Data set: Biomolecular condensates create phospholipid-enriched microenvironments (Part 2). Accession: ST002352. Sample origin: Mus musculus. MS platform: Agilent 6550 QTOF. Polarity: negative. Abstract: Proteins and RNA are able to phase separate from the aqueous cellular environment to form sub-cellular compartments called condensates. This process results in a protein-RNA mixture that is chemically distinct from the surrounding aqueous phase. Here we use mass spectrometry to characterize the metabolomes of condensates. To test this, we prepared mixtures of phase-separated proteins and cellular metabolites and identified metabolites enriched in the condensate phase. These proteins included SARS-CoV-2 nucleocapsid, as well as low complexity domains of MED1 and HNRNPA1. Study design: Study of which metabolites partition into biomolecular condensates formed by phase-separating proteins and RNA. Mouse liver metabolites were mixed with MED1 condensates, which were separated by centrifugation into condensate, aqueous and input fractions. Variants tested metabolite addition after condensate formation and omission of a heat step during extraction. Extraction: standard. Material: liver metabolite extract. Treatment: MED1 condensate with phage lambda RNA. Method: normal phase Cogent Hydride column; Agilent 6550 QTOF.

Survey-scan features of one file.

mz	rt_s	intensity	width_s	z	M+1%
342.000	36	2.9e6	4	1	12
340.001	36	1.6e6	6	1	21
346.000	36	1.1e6	4	1	15
660.043	36	5.6e5	3	1	27
688.997	36	4.6e5	3	1	29
631.089	36	2.3e5	4	1	30
359.990	36	1.8e5	6	-	-
300.007	36	9.5e4	9	-	-
103.920	36	8.6e4	4	-	-
338.007	36	8.0e4	14	-	-
417.073	37	1.1e6	15	1	24
267.015	37	8.9e5	5	1	13
253.000	37	8.8e5	6	1	11
317.046	37	8.8e5	7	1	10
252.015	37	8.5e5	7	-	-
435.083	37	2.2e5	14	1	24
326.031	37	2.1e5	7	1	19
449.099	37	2.0e5	15	1	28
223.025	37	1.6e5	5	-	-
165.020	37	1.5e5	11	-	-
125.996	37	1.5e5	5	-	-
607.131	37	1.4e5	7	1	25
104.001	37	1.1e5	5	-	-
433.068	37	9.9e4	7	-	-
234.006	37	9.7e4	11	-	-
285.991	37	8.9e4	13	-	-
461.965	37	8.0e4	6	-	-
208.025	37	6.6e4	8	-	-
164.036	37	6.5e4	14	-	-
209.009	37	6.5e4	9	-	-
335.048	37	6.2e4	12	-	-
191.020	37	6.2e4	15	-	-
82.006	37	5.6e4	6	-	-
418.030	37	5.5e4	12	-	-
333.037	37	5.1e4	6	-	-
281.029	37	4.8e4	11	-	-
373.083	37	4.8e4	14	-	-
324.032	37	4.7e4	14	-	-
59.013	38	9.2e5	17	1	3
219.488	38	5.1e5	14	2	23
477.938	38	1.1e5	9	-	-
350.997	38	1.0e5	14	-	-
394.987	38	9.5e4	13	-	-
94.981	38	5.5e4	15	-	-
123.044	40	1.2e5	15	-	-
100.934	40	1.0e5	17	-	-
555.915	40	6.4e4	13	-	-
132.924	40	6.3e4	16	-	-
154.948	41	1.0e5	15	-	-
138.985	41	5.8e4	20	-	-
155.002	42	1.7e5	17	-	-
130.993	42	7.0e4	19	-	-
173.958	42	5.6e4	14	-	-
195.906	42	5.5e4	13	-	-
143.108	42	5.2e4	13	-	-
115.921	43	2.1e5	17	-	-
276.994	44	5.2e4	19	-	-
241.217	44	4.8e4	13	-	-
227.202	44	4.8e4	13	-	-
283.264	45	1.4e5	16	1	21
431.088	45	9.0e4	16	1	29
157.124	45	5.7e4	13	-	-
269.249	45	4.9e4	13	-	-
292.892	46	2.0e6	13	-	-
293.892	46	3.8e5	13	-	-
313.065	46	1.4e5	14	1	13
130.946	46	1.4e5	17	-	-
258.921	46	1.2e5	13	-	-
158.940	46	1.1e5	18	1	19
334.064	46	9.0e4	14	-	-
235.923	46	5.7e4	14	-	-
416.088	46	5.1e4	13	-	-
88.004	46	4.9e4	16	-	-
291.084	47	6.2e6	15	1	10
232.925	47	4.6e6	14	-	-
310.903	47	1.3e6	13	-	-
116.929	47	1.1e6	15	-	-
305.099	47	1.1e6	14	1	13
262.069	47	7.3e5	14	1	10
233.925	47	6.2e5	15	-	-
145.039	47	5.6e5	16	-	-
172.958	47	5.3e5	15	-	-
234.923	47	4.8e5	15	-	-
336.899	47	3.8e5	13	1	23
370.869	47	3.7e5	12	1	27
194.906	47	3.2e5	15	-	-
294.890	47	3.0e5	14	-	-
391.009	47	2.3e5	15	1	28
312.900	47	2.1e5	14	1	16
255.233	47	1.8e5	15	1	18
144.992	47	1.7e5	18	-	-
117.929	47	1.3e5	16	-	-
94.995	47	1.3e5	16	-	-
246.940	47	1.1e5	14	-	-
430.835	47	9.6e4	11	1	31
174.955	47	6.5e4	14	-	-
405.022	47	5.9e4	13	1	37
171.139	47	5.7e4	15	-	-
192.990	47	5.3e4	18	-	-
159.066	47	4.9e4	13	-	-
292.946	48	7.0e5	15	1	18
311.902	48	2.5e5	14	-	-
329.039	48	2.2e5	14	1	15
290.099	48	1.4e5	14	-	-
228.011	48	1.3e5	5	-	-
199.998	48	1.0e5	5	-	-
335.902	48	9.5e4	13	-	-
207.995	48	9.3e4	5	-	-
352.858	48	9.1e4	12	1	27
118.993	48	8.1e4	51	-	-
39.004	48	7.8e4	16	-	-
145.540	48	7.8e4	15	-	-
114.934	48	5.7e4	15	-	-
220.989	48	5.4e4	21	-	-
244.989	48	4.9e4	19	-	-
248.081	50	1.3e5	4	-	-
298.945	51	2.3e7	9	1	7
265.149	51	5.2e6	5	1	12
309.175	51	1.3e6	5	1	16
293.180	51	1.1e6	5	1	16
321.044	51	9.8e5	5	1	17
279.164	51	6.3e5	5	1	18
353.202	51	5.7e5	5	1	19
280.953	51	4.8e5	7	-	-
489.277	51	4.3e5	7	1	30
337.205	51	4.1e5	5	1	20
212.003	51	3.8e5	5	1	12
323.189	51	2.8e5	5	-	-
421.227	51	2.5e5	5	1	24
381.232	51	2.1e5	5	-	-
333.008	51	2.1e5	5	1	21
465.304	51	2.0e5	5	1	32
321.211	51	1.7e5	5	-	-
187.007	51	1.6e5	6	-	-
98.949	51	1.6e5	6	-	-
349.003	51	1.5e5	6	1	24
307.195	51	1.4e5	5	-	-
367.218	51	9.8e4	5	-	-
201.023	51	9.7e4	6	-	-
351.221	51	8.5e4	7	-	-
365.237	51	6.5e4	6	-	-
100.946	51	6.0e4	6	-	-
363.016	51	5.8e4	4	-	-
337.037	51	5.7e4	4	-	-
342.945	51	4.9e4	6	-	-
311.170	52	8.0e6	6	1	18
325.185	52	7.4e6	6	1	18
339.201	52	4.1e6	5	1	20
297.154	52	2.3e6	7	1	17
435.958	52	1.5e6	6	1	9
417.210	52	3.0e5	5	1	26
397.227	52	2.1e5	5	1	21
172.992	52	1.5e5	6	-	-
188.985	52	1.5e5	11	-	-
421.942	52	1.2e5	7	-	-
425.258	52	8.5e4	5	-	-
485.134	52	7.0e4	7	-	-
499.149	52	6.5e4	5	-	-
451.953	52	6.0e4	8	-	-
603.259	53	2.5e5	9	1	33
617.274	53	2.5e5	9	1	35
631.290	53	1.6e5	9	1	34
411.094	53	1.3e5	7	1	33
557.238	53	1.3e5	8	1	27
425.109	53	1.2e5	6	-	-
660.043	53	1.1e5	17	1	35
589.245	53	7.6e4	9	1	35
439.124	53	7.2e4	6	-	-
574.243	53	6.4e4	7	-	-
588.259	53	5.7e4	6	-	-
317.176	53	5.4e4	5	-	-
441.253	53	5.1e4	8	-	-
689.002	53	4.9e4	16	-	-
637.359	55	1.3e5	8	1	40
651.375	55	1.1e5	7	1	40
623.344	55	9.8e4	8	1	39
665.391	55	5.6e4	6	-	-
212.981	55	5.3e4	16	-	-
473.282	56	8.4e4	10	1	31
307.158	56	6.6e4	10	-	-
254.982	57	2.8e5	11	1	9
168.990	57	1.2e5	11	-	-
61.988	58	9.5e5	13	-	-
207.012	58	1.4e5	14	1	13
248.974	59	3.3e6	50	1	2
485.283	60	1.0e6	7	1	32
161.914	60	6.2e5	11	-	-
171.011	60	2.2e5	10	1	9
162.983	60	1.5e5	31	-	-
180.843	60	1.1e5	6	-	-
178.844	60	1.1e5	6	-	-
162.914	60	8.2e4	10	-	-
194.990	60	6.8e4	64	-	-
133.992	61	8.6e5	9	1	4
426.082	61	1.1e5	8	1	19
233.918	61	9.1e4	4	1	27
80.965	61	5.9e4	10	-	-
169.018	61	5.3e4	13	-	-
497.167	62	7.2e4	15	1	29
110.976	63	3.1e5	14	-	-
248.081	63	1.4e5	7	2	30
403.066	63	5.7e4	19	-	-
218.988	63	4.8e4	41	-	-
116.929	64	3.7e5	9	-	-
391.009	64	1.8e5	9	1	27
59.013	64	1.5e5	10	-	-
232.925	64	1.4e5	4	-	-
158.940	64	1.2e5	13	1	15
194.906	64	1.0e5	8	-	-
155.002	64	6.1e4	10	-	-
496.273	65	8.5e4	11	1	28
242.997	65	6.5e4	15	-	-
130.945	65	6.0e4	25	-	-
377.197	65	5.9e4	12	-	-
393.192	65	5.2e4	12	-	-
501.179	65	4.8e4	6	-	-
189.003	66	5.7e4	8	-	-
138.985	66	5.6e4	17	-	-
512.269	67	7.0e5	9	1	29
117.019	67	5.2e4	20	-	-
865.501	68	5.7e4	6	1	56
170.998	69	2.2e5	14	-	-
155.866	69	4.7e4	19	-	-
215.024	70	2.2e5	14	1	9
153.869	71	6.5e4	21	-	-
246.994	72	5.4e4	13	-	-
252.016	72	5.2e4	17	-	-
273.008	73	8.0e4	14	1	22
449.099	73	5.4e4	14	1	27
498.290	74	7.8e5	8	1	29
130.957	74	1.3e5	21	-	-
191.020	74	8.0e4	12	-	-
259.011	74	7.9e4	33	-	-
261.009	74	6.6e4	11	-	-
245.012	74	6.2e4	14	-	-
132.954	74	5.0e4	21	-	-
136.892	75	4.7e5	36	-	-
134.895	76	1.5e6	34	-	-
135.895	76	1.7e5	35	-	-
132.901	76	7.4e4	35	-	-
137.892	76	5.4e4	35	-	-
903.334	77	3.2e5	8	1	58
714.301	77	9.7e4	5	1	35
636.277	77	8.2e4	5	-	-
608.246	77	6.4e4	5	-	-
664.308	77	6.0e4	5	-	-
809.563	77	5.0e4	6	1	62
818.488	78	1.4e5	6	1	54
686.269	78	1.1e5	6	1	33
658.238	78	6.6e4	5	-	-
919.331	79	3.6e6	8	1	56
946.348	79	3.3e5	6	1	57
671.267	80	2.0e5	7	1	36
774.971	80	4.7e4	8	-	-
479.224	81	6.3e4	6	-	-
564.344	81	5.0e4	7	1	41
613.460	82	1.4e5	4	-	-
300.039	82	1.3e5	24	1	12
563.504	84	3.9e5	4	1	37
519.252	84	1.0e5	6	1	35
597.464	84	8.7e4	5	1	41
599.476	84	7.2e4	5	-	-
319.242	84	1.3e6	4	1	20
283.265	84	7.7e5	4	1	19
561.489	84	6.8e5	5	1	39
559.473	84	1.1e5	4	1	43
557.458	84	8.0e4	4	-	-
207.140	84	5.8e4	5	-	-
347.272	84	5.2e4	4	-	-
337.143	84	5.2e4	5	-	-
34.968	86	9.8e5	6	-	-
255.234	86	9.5e5	4	1	15
291.210	86	5.5e5	4	1	18
36.965	86	4.2e5	6	-	-
317.225	86	1.6e5	4	-	-
281.249	86	8.0e4	4	-	-
410.222	86	2.4e6	6	1	22
393.278	86	4.1e5	6	1	24
437.242	86	1.6e5	7	1	24
165.979	86	1.3e5	6	-	-
333.220	87	1.5e5	4	1	20
242.177	87	8.7e4	5	-	-
365.246	87	7.0e4	6	-	-
299.259	87	6.9e4	4	-	-
297.244	87	5.5e4	4	-	-
293.177	88	5.4e5	4	1	19
329.153	88	2.3e5	4	-	-
545.186	88	7.3e4	5	-	-
331.151	88	7.2e4	4	-	-
236.106	88	5.3e4	5	-	-
341.270	88	5.0e4	6	-	-
309.172	88	5.0e4	6	-	-
313.239	89	5.0e4	7	-	-
230.996	89	4.9e4	18	-	-
514.284	90	5.2e5	4	1	30
421.154	90	2.5e5	6	1	21
388.298	91	5.7e4	5	-	-
110.899	91	5.3e4	23	-	-
404.293	92	6.2e4	10	-	-
153.005	93	3.3e5	5	-	-
188.982	93	2.7e5	4	-	-
190.979	93	1.1e5	5	-	-
437.138	93	5.1e4	7	-	-
183.067	95	7.2e4	8	-	-
208.935	96	5.8e5	16	-	-
210.932	96	2.4e5	16	-	-
108.902	96	6.1e4	23	-	-
186.967	97	1.2e6	5	1	6
209.935	97	6.2e4	16	-	-
453.132	98	1.5e5	5	1	26
158.939	98	6.9e4	8	1	20
241.012	99	3.1e5	6	1	10
214.989	100	7.5e4	4	-	-
330.919	100	5.3e4	7	-	-
396.020	101	3.0e5	4	-	-
398.017	101	1.6e5	4	-	-
80.965	102	2.7e5	5	-	-
514.285	103	1.2e7	4	1	30
305.100	103	8.6e5	163	1	13
512.269	103	8.5e5	4	1	31
124.992	103	5.9e5	4	-	-
163.018	103	4.7e5	5	-	-
136.007	103	2.2e5	4	-	-
166.018	103	2.1e5	4	-	-
483.151	103	1.6e5	5	1	28
110.976	103	1.6e5	15	-	-
290.100	103	1.5e5	69	-	-
530.279	103	1.5e5	4	1	33
447.134	103	1.3e5	4	-	-
152.002	103	1.3e5	4	-	-
261.028	103	8.5e4	4	-	-
196.029	103	7.8e4	4	-	-
885.549	103	6.6e4	4	1	54
535.123	103	5.0e4	5	-	-
497.167	104	8.1e5	5	1	28
262.069	104	7.5e5	63	1	10
188.982	104	4.4e5	5	-	-
806.375	104	3.9e5	8	1	42
248.081	104	3.6e5	4	2	27
220.988	104	2.3e5	4	-	-
170.991	104	2.1e5	4	-	-
238.979	104	1.4e5	4	-	-
252.998	104	9.8e4	35	-	-
270.985	104	9.6e4	5	-	-
511.183	104	7.9e4	5	-	-
241.073	104	7.6e4	4	-	-
202.998	104	7.0e4	6	-	-
285.001	104	5.2e4	17	-	-
403.066	105	3.8e5	8	1	14
142.998	105	3.1e5	25	-	-
417.075	105	2.5e5	38	-	-
138.985	105	1.9e5	5	-	-
111.009	105	1.3e5	25	-	-
455.109	105	9.9e4	9	1	19
374.050	105	7.4e4	7	-	-
226.997	106	7.0e6	22	1	6
173.009	106	3.6e5	23	-	-
255.233	106	2.9e5	10	1	17
153.869	106	2.0e5	8	-	-
283.264	106	1.9e5	10	1	22
208.986	106	1.8e5	25	-	-
155.866	106	1.3e5	8	-	-
789.257	106	1.2e5	14	1	42
210.984	106	6.5e4	23	-	-
230.995	106	4.8e4	37	-	-
303.001	107	8.9e4	11	1	15
59.013	108	7.9e5	12	1	2
621.129	112	1.4e5	52	1	24
165.019	112	6.7e4	28	-	-
605.156	112	6.5e4	111	1	26
99.009	113	1.5e5	24	-	-
254.015	113	6.4e4	34	-	-
145.013	114	6.5e4	27	-	-
191.020	115	2.1e5	26	-	-
129.019	115	1.6e5	27	-	-
57.034	115	5.6e4	25	-	-
130.956	116	1.7e5	23	-	-
147.030	116	5.2e4	24	-	-
302.035	116	4.9e4	7	-	-
607.132	116	4.8e4	51	1	27
132.954	117	6.9e4	23	-	-
210.932	118	1.4e5	12	-	-
208.935	119	3.3e5	12	-	-
181.051	122	8.0e4	22	-	-
112.986	126	3.7e5	237	-	-
144.993	127	1.2e5	51	-	-
68.996	127	8.3e4	237	-	-
158.940	130	7.3e4	128	-	-
118.992	130	5.5e4	150	-	-
279.039	135	7.3e5	14	1	11
243.063	136	5.4e5	13	1	12
381.007	137	1.8e5	11	1	24
487.132	137	1.1e5	9	1	22
248.582	137	6.8e4	35	-	-
303.026	137	5.9e4	13	-	-
315.042	138	1.1e6	126	-	-
401.106	139	6.2e4	8	-	-
116.929	140	5.6e5	203	-	-
340.001	140	9.3e4	194	-	-
189.041	140	5.5e4	16	-	-
